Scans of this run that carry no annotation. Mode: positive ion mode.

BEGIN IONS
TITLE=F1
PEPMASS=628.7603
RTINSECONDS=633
628.7625 100
447.2974 4
175.1362 3
232.1178 3
409.2721 2
505.3377 2
286.8833 2
438.2935 2
389.2515 2
626.0476 2
157.1249 2
268.8747 2
174.0713 2
506.3401 2
204.0924 2
445.2816 2
261.1409 2
233.1700 2
END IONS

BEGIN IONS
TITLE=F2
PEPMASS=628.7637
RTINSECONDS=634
628.7626 100
563.3751 3
467.3059 2
447.2994 2
261.1378 2
438.2866 2
175.0723 2
389.2574 2
505.3394 2
621.4279 2
203.0943 2
496.3254 2
155.0813 2
174.0714 1
99.0835 1
117.0899 1
233.1125 1
351.2271 1
END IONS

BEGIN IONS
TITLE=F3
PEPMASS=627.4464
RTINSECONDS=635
624.0375 100
625.0391 18
389.2568 12
203.0966 9
542.0172 8
438.2893 8
447.2920 8
477.9991 7
409.2677 7
467.3155 7
174.0720 6
621.4193 5
505.3405 5
563.3813 5
623.0362 5
117.0924 5
351.2304 5
467.8101 4
END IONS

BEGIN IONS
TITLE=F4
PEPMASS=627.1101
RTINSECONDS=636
624.0383 100
625.0344 13
542.0142 13
623.0370 10
389.2519 10
505.3419 9
203.0958 9
621.4166 8
447.2973 8
174.0723 7
380.2475 6
117.0932 6
409.2709 6
496.3325 5
563.3811 5
204.0923 5
175.1334 4
438.2881 4
END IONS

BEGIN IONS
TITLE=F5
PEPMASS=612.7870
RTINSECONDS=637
108.0866 100
609.7499 94
137.1077 77
117.0923 73
447.2974 69
175.1340 66
389.2527 63
505.3392 61
609.4143 59
610.0796 53
115.0764 50
87.0446 45
233.1776 44
157.1246 43
563.3787 41
99.0816 35
166.1279 32
610.4238 30
END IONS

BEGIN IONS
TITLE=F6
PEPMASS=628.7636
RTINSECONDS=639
628.7629 100
505.3361 3
447.2946 2
389.2532 2
563.3787 2
409.2686 2
438.2911 2
621.4257 2
232.1187 2
496.3281 2
174.0740 2
467.3109 1
203.0931 1
155.0808 1
409.7723 1
117.0918 1
380.2486 1
157.1230 1
END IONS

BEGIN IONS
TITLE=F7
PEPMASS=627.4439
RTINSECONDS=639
624.0380 100
447.2974 23
505.3376 19
625.0451 18
203.0953 17
389.2532 16
232.1156 16
438.2906 14
409.2681 14
621.4212 13
563.3812 13
467.3103 12
380.2446 11
117.0920 10
467.8138 9
174.0749 9
351.2287 9
249.0668 9
END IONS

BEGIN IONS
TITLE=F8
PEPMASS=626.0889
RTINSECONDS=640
623.0353 100
624.0373 19
622.0336 10
541.0110 8
559.0214 3
540.0085 3
447.2976 3
478.9954 2
477.9907 2
END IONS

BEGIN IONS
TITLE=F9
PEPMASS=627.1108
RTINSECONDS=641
624.0382 100
505.3434 12
625.0378 12
232.1152 11
447.2961 11
389.2553 11
563.3769 10
623.0364 9
621.4236 9
117.0925 9
496.3342 9
438.2933 9
542.0176 7
409.2684 7
467.3110 7
174.0739 7
203.0928 7
157.1064 6
END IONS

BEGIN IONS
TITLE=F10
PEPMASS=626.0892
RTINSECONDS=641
623.0356 100
624.0368 19
622.0323 10
541.0120 8
540.0109 4
559.0218 3
478.9971 2
477.9947 2
447.2971 2
END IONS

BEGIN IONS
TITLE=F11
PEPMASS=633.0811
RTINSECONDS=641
629.7664 100
629.4338 86
630.1000 54
630.4332 13
629.1001 12
621.4219 4
305.0914 3
288.8814 3
628.7666 3
563.3804 3
250.8638 3
174.0727 3
249.0660 3
209.0308 3
630.7645 3
423.1894 3
622.4210 3
232.1190 2
END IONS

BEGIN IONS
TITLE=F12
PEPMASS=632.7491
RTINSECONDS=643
629.4315 100
629.7654 64
629.0967 54
630.1025 20
630.4364 6
628.7640 6
286.8871 3
117.0911 2
447.2991 2
505.3399 2
563.3768 2
END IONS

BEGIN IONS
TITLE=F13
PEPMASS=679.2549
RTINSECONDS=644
365.1379 100
337.1063 52
366.1431 25
338.1111 11
677.4192 8
288.8802 4
367.1461 3
290.8769 3
END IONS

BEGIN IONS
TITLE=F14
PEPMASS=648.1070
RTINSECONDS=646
648.1085 100
337.1066 45
338.1096 9
621.4202 4
409.2701 4
445.2757 4
447.3011 3
438.2930 3
203.0923 3
380.2463 3
174.0727 2
307.1080 2
409.7874 2
99.0823 2
505.3417 2
END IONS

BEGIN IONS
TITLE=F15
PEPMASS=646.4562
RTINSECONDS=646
337.1052 100
621.4210 34
409.2711 33
447.3009 28
505.3387 27
496.3321 24
389.2485 20
174.0764 20
203.0947 19
448.2982 18
117.0905 15
157.1270 15
371.2403 13
438.2917 13
545.3755 13
445.2790 13
583.4065 13
563.3795 13
END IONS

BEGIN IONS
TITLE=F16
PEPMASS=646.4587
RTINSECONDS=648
337.1020 100
563.3804 48
505.3358 48
467.3068 46
261.1356 42
496.3375 41
438.2927 40
621.4148 39
389.2560 37
380.2433 35
447.2969 30
117.0908 28
232.1170 26
445.2795 25
115.0752 24
387.2386 24
313.1974 23
409.2668 23
END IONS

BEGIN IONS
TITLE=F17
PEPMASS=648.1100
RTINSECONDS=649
648.1098 100
337.1056 11
447.2949 3
563.3812 3
505.3352 3
389.2532 3
621.4225 3
438.2899 2
203.0924 2
409.2666 2
380.2463 2
496.3335 2
117.0933 2
115.0760 1
351.2218 1
99.0797 1
409.7769 1
467.8097 1
END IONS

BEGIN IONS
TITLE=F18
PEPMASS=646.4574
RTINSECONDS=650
337.1067 100
467.3110 73
447.2978 72
563.3817 67
174.0741 57
438.2902 55
621.4221 55
505.3368 54
409.2713 52
380.2490 50
496.3329 48
232.1152 42
351.2272 40
175.1371 40
409.7711 40
117.0909 35
203.0932 35
389.2500 34
END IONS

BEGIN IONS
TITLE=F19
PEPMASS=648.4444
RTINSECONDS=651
648.4445 100
337.1061 8
447.2938 3
389.2557 3
467.3101 2
505.3367 2
563.3795 2
438.2918 2
621.4199 2
380.2466 2
409.2684 1
525.3500 1
175.1363 1
313.1998 1
409.7740 1
496.8326 1
338.1108 1
496.3298 1
END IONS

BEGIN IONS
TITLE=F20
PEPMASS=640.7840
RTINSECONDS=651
467.3104 100
447.2942 93
438.2902 93
389.2533 88
496.3336 84
409.2693 82
117.0925 70
380.2463 57
505.3395 53
351.2285 52
638.0949 47
621.4214 42
175.1360 40
467.8138 40
496.8339 39
525.3526 38
554.3707 35
409.7696 35
END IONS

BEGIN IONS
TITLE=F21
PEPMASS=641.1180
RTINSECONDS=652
409.2691 100
438.2903 90
447.2968 83
467.3116 78
505.3386 59
389.2551 55
496.3346 54
380.2474 50
563.3775 46
438.7917 46
467.8119 41
117.0912 39
351.2271 39
525.3542 38
409.7740 37
175.1348 37
621.4193 36
554.3746 36
END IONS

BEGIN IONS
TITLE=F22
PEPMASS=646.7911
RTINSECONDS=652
337.1077 100
467.3104 87
438.2892 86
447.2962 83
409.2706 79
563.3782 76
621.4249 75
505.3368 70
389.2553 68
380.2466 59
496.3309 47
117.0910 38
203.0947 38
313.2038 35
232.1169 35
174.0739 33
351.2237 29
175.0712 29
END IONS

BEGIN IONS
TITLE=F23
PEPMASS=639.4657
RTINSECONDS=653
409.2681 100
467.3107 85
380.2486 84
389.2537 75
447.2948 72
438.2892 71
438.7925 54
505.3401 50
525.3516 44
496.3316 44
351.2272 43
117.0917 41
467.8104 34
409.7724 33
621.4192 33
563.3799 31
371.2434 30
496.8369 28
END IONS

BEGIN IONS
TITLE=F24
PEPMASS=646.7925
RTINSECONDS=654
447.2983 100
337.1084 97
389.2545 93
438.2878 80
505.3412 80
621.4196 75
563.3781 74
409.2697 71
380.2498 62
467.3099 56
438.7920 53
496.3299 45
525.3543 41
467.8126 38
186.1243 37
175.1333 37
554.3682 36
203.0939 36
END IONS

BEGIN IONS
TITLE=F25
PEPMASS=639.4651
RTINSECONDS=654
438.2905 100
447.2967 88
389.2539 84
409.2690 83
496.3320 77
467.3113 72
505.3378 65
380.2485 61
438.7933 51
117.0933 49
467.8156 46
175.1352 44
563.3798 44
496.8368 37
554.3734 35
525.3525 34
409.7714 34
313.2005 33
END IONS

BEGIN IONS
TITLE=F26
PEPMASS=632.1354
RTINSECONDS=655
108.0868 100
117.0923 88
505.3367 74
175.1348 70
447.2982 58
157.1230 55
115.0769 50
389.2523 48
563.3788 48
233.1770 47
137.1071 46
87.0448 44
621.4192 41
629.0957 36
166.1300 36
99.0827 26
195.1504 22
628.7599 20
END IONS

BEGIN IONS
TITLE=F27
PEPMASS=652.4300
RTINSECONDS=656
649.1131 100
648.7786 85
649.4476 46
337.1061 29
649.7827 13
648.4432 11
338.1111 5
505.3370 5
621.4273 5
650.1188 4
389.2551 3
305.0935 3
174.0738 3
447.2977 3
249.0664 3
307.1060 2
648.7058 2
622.4243 2
END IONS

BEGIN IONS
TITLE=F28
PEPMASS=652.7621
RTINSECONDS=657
649.1139 100
337.1068 91
649.4474 80
649.7823 28
648.7806 21
338.1129 14
621.4196 10
174.0743 9
650.1124 7
648.4434 7
389.2569 6
563.3837 5
307.1090 5
447.2962 5
505.3387 4
305.0908 4
247.0488 4
539.2741 4
END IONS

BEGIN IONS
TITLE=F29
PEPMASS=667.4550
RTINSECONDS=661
667.4550 100
438.2911 7
621.4211 4
447.2927 4
525.3533 4
503.3159 4
563.3796 3
175.1304 3
389.2531 3
438.7906 3
232.1184 3
115.0774 3
365.1378 3
380.2480 3
342.2256 3
496.3323 2
290.1631 2
351.2268 2
END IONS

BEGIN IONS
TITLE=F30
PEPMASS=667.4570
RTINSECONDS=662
667.4574 100
438.2939 5
389.2534 4
563.3776 4
467.3087 3
117.0926 3
447.2926 3
621.4252 3
380.2504 3
232.1133 3
505.3427 3
409.2683 2
438.7808 2
467.8129 2
496.3353 2
351.2289 2
380.7438 2
503.3166 2
END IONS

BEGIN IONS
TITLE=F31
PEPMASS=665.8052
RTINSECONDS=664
447.2918 100
389.2530 96
409.2711 89
563.3830 82
467.3074 81
621.4246 77
438.2950 73
117.0918 66
505.3423 65
496.3349 62
175.1345 52
174.0751 49
467.8170 45
203.0927 43
661.4482 42
261.1355 40
409.7721 40
157.1069 38
END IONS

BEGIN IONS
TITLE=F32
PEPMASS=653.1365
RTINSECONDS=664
337.1080 100
108.0875 18
117.0927 18
338.1076 14
175.1325 13
505.3391 9
563.3765 9
389.2545 8
157.1238 8
649.7903 8
115.0762 7
137.1067 7
87.0434 6
649.4416 6
621.4196 6
186.1251 6
157.1068 5
166.1278 4
END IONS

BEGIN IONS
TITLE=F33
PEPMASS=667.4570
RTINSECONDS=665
667.4559 100
447.2939 5
438.2910 4
563.3785 4
409.2691 4
496.3313 3
621.4196 3
380.2502 3
505.3404 3
467.3138 3
389.2562 3
525.3527 2
117.0924 2
351.2303 2
174.0733 2
438.7893 2
554.3751 2
115.0770 2
END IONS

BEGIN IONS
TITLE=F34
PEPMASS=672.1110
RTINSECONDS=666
668.4613 100
668.7924 53
669.1320 28
668.1277 15
365.1486 8
669.4565 7
286.8855 6
174.0723 5
669.9337 5
621.4181 5
249.0666 5
389.2541 5
672.1195 5
505.3329 4
108.0869 4
563.3819 4
204.0915 4
247.0468 4
END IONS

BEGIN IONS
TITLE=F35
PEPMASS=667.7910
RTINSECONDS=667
667.7909 100
409.2690 4
447.2941 4
505.3341 4
389.2550 3
563.3761 3
438.2873 3
467.3106 3
496.3281 3
621.4214 3
380.2487 3
467.8113 2
496.8366 2
313.2021 2
351.2287 2
438.7918 1
117.0922 1
409.7706 1
END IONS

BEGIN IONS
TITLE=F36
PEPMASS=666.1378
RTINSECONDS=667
447.2966 100
438.2883 98
380.2509 84
621.4234 83
409.2675 79
505.3404 77
563.3781 69
389.2538 56
525.3549 53
496.3332 53
467.3098 50
117.0923 47
351.2284 45
409.7707 41
233.1784 37
175.1352 36
564.3815 32
371.2417 31
END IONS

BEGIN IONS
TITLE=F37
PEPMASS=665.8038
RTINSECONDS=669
447.2916 100
505.3396 98
621.4215 95
409.2685 87
389.2531 81
467.3109 78
563.3809 76
438.2903 66
380.2476 53
496.3307 48
525.3533 48
351.2272 42
313.1993 40
467.8122 40
496.8326 36
409.7706 36
117.0930 34
157.1051 34
END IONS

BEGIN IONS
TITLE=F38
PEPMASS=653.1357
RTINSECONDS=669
337.1075 100
117.0924 35
108.0868 31
175.1340 23
389.2518 20
447.2943 19
505.3409 19
115.0764 19
563.3760 19
338.1096 17
621.4208 16
233.1741 16
157.1236 15
137.1062 15
166.1307 14
99.0820 9
186.1264 9
87.0451 7
END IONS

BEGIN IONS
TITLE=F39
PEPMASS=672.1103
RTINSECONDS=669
668.4619 100
668.7930 75
669.1284 29
668.1227 20
669.4634 9
505.3326 7
672.1176 6
667.7888 6
203.0934 6
286.8865 5
563.3796 5
307.1001 5
481.2395 5
247.0506 4
621.4182 4
365.1448 4
447.2962 4
423.1872 4
END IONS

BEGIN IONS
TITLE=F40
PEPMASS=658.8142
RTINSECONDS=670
409.2700 100
447.2961 92
438.2907 90
467.3110 88
380.2481 78
496.3309 71
389.2522 69
505.3376 64
525.3541 51
117.0917 47
438.7903 47
563.3801 46
554.3715 36
175.1342 36
621.4227 33
351.2270 33
371.2415 32
467.8165 32
END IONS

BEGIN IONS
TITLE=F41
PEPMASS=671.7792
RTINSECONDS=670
668.1251 100
668.4595 77
668.7925 36
667.7897 13
669.1249 7
621.4290 3
669.4591 3
174.0733 3
563.3863 2
END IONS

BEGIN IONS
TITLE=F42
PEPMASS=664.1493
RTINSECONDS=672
467.3128 100
447.2948 100
438.2911 99
409.2689 99
380.2484 93
505.3365 85
621.4200 84
496.3327 77
389.2538 74
467.8144 66
438.7926 62
496.8362 57
563.3810 54
409.7698 52
351.2266 52
525.8545 45
525.3502 41
313.1998 39
END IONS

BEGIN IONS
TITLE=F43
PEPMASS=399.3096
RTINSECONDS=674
399.3105 100
115.9647 10
133.9745 7
116.9745 6
149.9858 5
END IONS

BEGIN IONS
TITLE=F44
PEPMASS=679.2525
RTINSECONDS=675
365.1368 100
337.1067 48
366.1421 25
676.7859 19
677.1227 18
338.1096 14
677.4190 7
621.4240 5
466.3083 5
380.2486 5
661.4581 5
505.3455 4
117.0900 4
409.2694 4
525.3502 4
496.3307 4
387.2440 3
290.8725 3
END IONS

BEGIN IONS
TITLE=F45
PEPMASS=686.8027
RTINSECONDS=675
686.8000 100
337.1062 6
679.4626 5
447.2913 4
505.3603 4
438.2897 4
563.3660 4
175.1352 4
322.2104 4
389.2485 4
261.1344 4
553.3676 4
680.4637 4
387.2341 4
437.2940 4
330.6764 3
467.8136 3
END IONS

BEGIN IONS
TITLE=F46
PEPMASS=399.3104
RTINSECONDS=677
399.3079 100
115.9647 14
116.9724 11
352.6790 11
149.9899 9
117.9580 9
133.9726 8
397.2925 7
248.0745 7
266.1094 5
END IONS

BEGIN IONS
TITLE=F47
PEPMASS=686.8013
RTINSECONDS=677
686.8021 100
389.2550 6
467.3099 6
438.2936 6
387.2432 5
496.3283 4
505.3320 4
612.9230 4
409.2625 4
679.4687 4
447.2972 3
621.4128 3
619.4021 3
495.8283 3
622.4291 3
261.1339 3
677.4463 3
309.1439 3
END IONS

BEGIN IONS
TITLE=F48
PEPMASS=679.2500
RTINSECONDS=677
365.1375 100
677.1260 36
337.1049 30
676.7886 26
677.4581 20
366.1424 20
677.4150 9
338.1110 8
409.2672 8
447.2917 8
438.2943 6
467.3112 6
380.2466 6
117.0926 5
467.8104 4
115.0764 4
437.2920 4
445.2831 4
END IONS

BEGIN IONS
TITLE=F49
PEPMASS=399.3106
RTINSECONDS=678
399.3099 100
115.9644 14
352.6731 11
133.9743 6
353.1842 6
117.9599 5
373.9669 5
353.6714 5
END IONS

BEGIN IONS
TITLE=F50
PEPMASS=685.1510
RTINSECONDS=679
467.3155 100
505.3377 89
438.2873 83
621.4177 69
563.3778 67
496.3294 56
117.0931 54
679.4557 52
447.2968 48
389.2538 48
409.2704 47
337.1065 47
467.8110 47
554.3658 45
380.2434 43
496.8350 39
351.2300 38
503.3201 38
END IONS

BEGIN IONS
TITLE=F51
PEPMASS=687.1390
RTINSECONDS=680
687.1392 100
563.3805 6
447.2983 6
467.3088 5
679.4568 5
409.2680 5
438.2869 4
505.3364 3
621.4174 3
525.3542 3
389.2508 3
525.8523 3
380.2513 3
496.3395 3
351.2216 3
186.1247 2
438.7937 2
313.1980 2
END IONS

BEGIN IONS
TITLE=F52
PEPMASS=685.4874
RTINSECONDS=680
447.2958 100
438.2914 87
467.3106 77
117.0920 75
409.2709 73
525.3531 69
505.3384 68
563.3782 64
389.2517 63
467.8107 57
380.2465 57
186.1283 54
621.4194 53
679.4619 53
496.3330 52
496.8401 43
157.1030 42
331.2102 34
END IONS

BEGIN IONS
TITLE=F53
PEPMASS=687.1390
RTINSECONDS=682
687.1382 100
409.2709 5
447.2976 4
438.2932 3
679.4619 3
496.3324 3
505.3369 3
389.2542 3
380.2494 3
467.3156 2
438.7890 2
621.4203 2
554.3757 2
351.2252 2
117.0915 2
525.3502 2
496.8326 2
622.4250 2
END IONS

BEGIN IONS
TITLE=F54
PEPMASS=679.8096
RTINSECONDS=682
365.1375 100
337.1068 50
438.2909 29
505.3367 28
677.1241 27
366.1399 23
496.3325 23
447.2934 23
467.3123 22
467.8128 22
389.2538 20
677.4590 20
409.2696 19
351.2257 16
525.3555 15
676.7924 15
438.7884 14
409.7701 13
END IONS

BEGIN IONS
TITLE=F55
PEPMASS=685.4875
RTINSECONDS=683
467.3106 100
438.2896 82
679.4634 81
409.2704 78
447.2970 70
389.2511 65
505.3365 62
525.3503 57
496.3313 56
563.3765 56
117.0916 51
380.2483 49
621.4255 46
438.7910 41
351.2249 36
496.8335 36
467.8148 35
380.7496 34
END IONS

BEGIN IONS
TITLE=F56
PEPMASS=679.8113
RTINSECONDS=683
365.1386 100
337.1079 49
467.3077 35
409.2703 33
496.3336 27
366.1428 25
447.2943 24
438.2905 22
380.2468 22
505.3351 21
676.7918 21
117.0918 20
677.4615 19
389.2532 18
175.1337 16
409.7726 16
621.4243 15
525.3472 15
END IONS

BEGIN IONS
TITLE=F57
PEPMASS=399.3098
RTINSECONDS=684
399.3111 100
115.9663 14
116.9721 7
397.2876 6
END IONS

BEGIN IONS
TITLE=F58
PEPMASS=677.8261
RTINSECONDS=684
365.1386 100
337.1050 49
438.2907 34
467.3120 27
380.2484 25
447.2972 24
409.2670 23
496.3306 22
389.2535 22
505.3351 21
525.3553 20
366.1383 19
351.2287 17
621.4189 15
438.7926 14
554.3779 13
467.8104 12
409.7689 12
END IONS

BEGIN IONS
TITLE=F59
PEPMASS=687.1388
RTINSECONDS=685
687.1380 100
438.2920 5
380.2487 5
447.2962 4
679.4609 4
409.2687 4
467.3109 3
496.3333 3
563.3784 3
621.4197 3
505.3366 3
389.2538 3
117.0914 2
175.1344 2
409.7725 2
467.8096 2
351.2265 2
680.4662 2
END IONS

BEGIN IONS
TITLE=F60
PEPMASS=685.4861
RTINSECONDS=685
409.2701 100
447.2943 97
438.2899 88
679.4588 80
621.4203 77
380.2492 71
496.3319 69
389.2540 67
467.3120 66
505.3374 59
117.0920 48
563.3820 47
554.3692 47
525.3517 38
380.7494 36
438.7907 35
409.7724 35
680.4672 33
END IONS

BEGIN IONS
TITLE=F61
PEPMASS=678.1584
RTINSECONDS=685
365.1382 100
337.1071 59
467.3105 45
438.2891 41
496.3351 30
389.2553 29
438.7903 28
409.2693 28
175.1354 27
380.2458 27
447.2946 27
351.2267 26
117.0932 22
563.3790 21
496.8362 20
467.8143 19
505.3345 16
366.1430 15
END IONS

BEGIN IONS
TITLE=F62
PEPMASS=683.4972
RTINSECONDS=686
438.2901 100
467.3094 94
389.2535 89
447.2951 88
409.2703 82
496.3321 77
679.4640 73
380.2478 67
505.3348 64
621.4219 59
563.3765 49
438.7919 48
525.3517 47
496.8347 45
467.8111 40
380.7485 39
554.3727 38
409.7700 36
END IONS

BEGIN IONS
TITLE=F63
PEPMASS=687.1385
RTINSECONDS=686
687.1379 100
447.2964 4
409.2689 4
438.2901 4
679.4634 3
467.3105 3
621.4224 3
563.3802 3
496.3339 3
505.3360 3
389.2506 2
467.8120 2
117.0920 2
525.3552 2
496.8369 2
438.7931 2
380.2490 2
351.2235 2
END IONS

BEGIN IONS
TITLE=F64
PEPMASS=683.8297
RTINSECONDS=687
438.2893 100
447.2950 88
467.3097 83
409.2699 76
496.3322 73
389.2545 71
679.4620 70
467.8121 63
621.4182 60
496.8322 58
525.3544 57
380.2486 54
505.3358 54
409.7716 53
563.3785 48
438.7922 47
117.0920 42
680.4644 40
END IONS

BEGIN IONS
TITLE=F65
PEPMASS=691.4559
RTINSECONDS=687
687.8077 100
688.1395 54
688.4778 23
687.4744 23
688.8109 6
679.4624 5
691.4585 5
687.1456 4
447.2950 4
539.2759 4
563.3807 3
249.0640 3
423.1883 3
505.3340 3
307.0985 3
247.0463 3
261.1344 3
597.3145 2
END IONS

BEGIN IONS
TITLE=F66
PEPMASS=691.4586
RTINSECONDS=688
687.8063 100
688.1432 59
687.4734 24
688.4741 21
688.8101 7
691.4643 5
679.4656 5
249.0631 4
621.4233 4
505.3336 4
232.1145 4
687.1400 4
174.0750 4
247.0502 3
539.2776 3
209.0349 3
447.2950 3
203.0944 3
END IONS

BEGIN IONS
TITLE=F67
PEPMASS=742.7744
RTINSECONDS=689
687.1376 100
686.8021 85
687.4733 65
687.8109 28
688.1452 14
688.4712 4
337.1026 3
END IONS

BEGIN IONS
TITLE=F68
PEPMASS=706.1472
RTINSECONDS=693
365.1371 100
706.1487 92
366.1422 21
389.2514 8
496.3306 7
438.2906 7
467.8109 7
687.1436 7
505.3304 6
367.1429 5
447.2913 5
232.1146 5
686.8094 5
466.3056 5
290.1545 5
175.1365 5
467.3065 4
409.2681 4
END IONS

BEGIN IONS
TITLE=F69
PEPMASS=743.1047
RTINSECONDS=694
687.1375 100
686.8021 89
687.4717 57
687.8080 34
688.1379 5
688.4810 4
687.6552 3
END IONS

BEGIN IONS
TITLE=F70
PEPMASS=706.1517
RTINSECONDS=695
706.1479 100
365.1375 57
366.1389 10
438.2892 8
467.3114 7
447.2972 6
409.2682 5
408.2625 5
679.4673 4
186.1281 4
380.2507 4
445.2737 4
496.3318 4
466.3021 4
389.2583 4
496.8345 4
525.3527 3
554.3719 3
END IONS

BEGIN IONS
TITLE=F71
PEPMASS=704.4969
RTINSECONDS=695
365.1380 100
467.3106 11
447.2940 10
366.1382 9
505.3435 8
438.7932 8
438.2861 8
563.3837 7
186.1257 6
117.0927 6
408.2629 6
621.4256 6
496.3264 5
409.2637 5
313.1956 5
496.8231 5
380.7477 5
680.4706 4
END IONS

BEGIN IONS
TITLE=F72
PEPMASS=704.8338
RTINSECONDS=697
365.1382 100
409.2661 20
438.2894 14
467.3098 12
366.1375 11
563.3856 10
505.3375 10
429.2839 10
496.3310 9
467.8102 9
679.4592 9
496.8256 8
342.2210 8
621.4148 8
380.2488 7
389.2574 7
175.1329 7
503.3196 6
END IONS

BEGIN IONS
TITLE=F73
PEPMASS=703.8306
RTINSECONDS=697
365.1389 100
505.3373 26
438.2879 26
467.3143 25
447.2970 23
117.0918 22
496.3285 20
409.2681 19
563.3791 18
525.3517 18
389.2435 16
438.7918 16
621.4190 15
380.7485 15
554.8740 15
380.2525 14
313.1967 14
525.8610 14
END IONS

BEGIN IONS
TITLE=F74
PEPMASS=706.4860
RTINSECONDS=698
706.4853 100
365.1396 26
438.2880 6
366.1408 6
496.3332 6
467.3127 5
389.2537 5
679.4611 5
380.2506 4
409.2659 4
447.2970 4
563.3812 4
467.8135 3
117.0918 3
621.4169 3
525.3552 3
525.8502 3
505.3294 3
END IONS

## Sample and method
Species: Homo sapiens
Instrument: maXis
Preparation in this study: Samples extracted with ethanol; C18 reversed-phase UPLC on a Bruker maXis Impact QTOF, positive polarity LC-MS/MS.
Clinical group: healthy late preterm infant
Material: skin swab
Method: C18 RP-UPLC maXis Impact positive mode
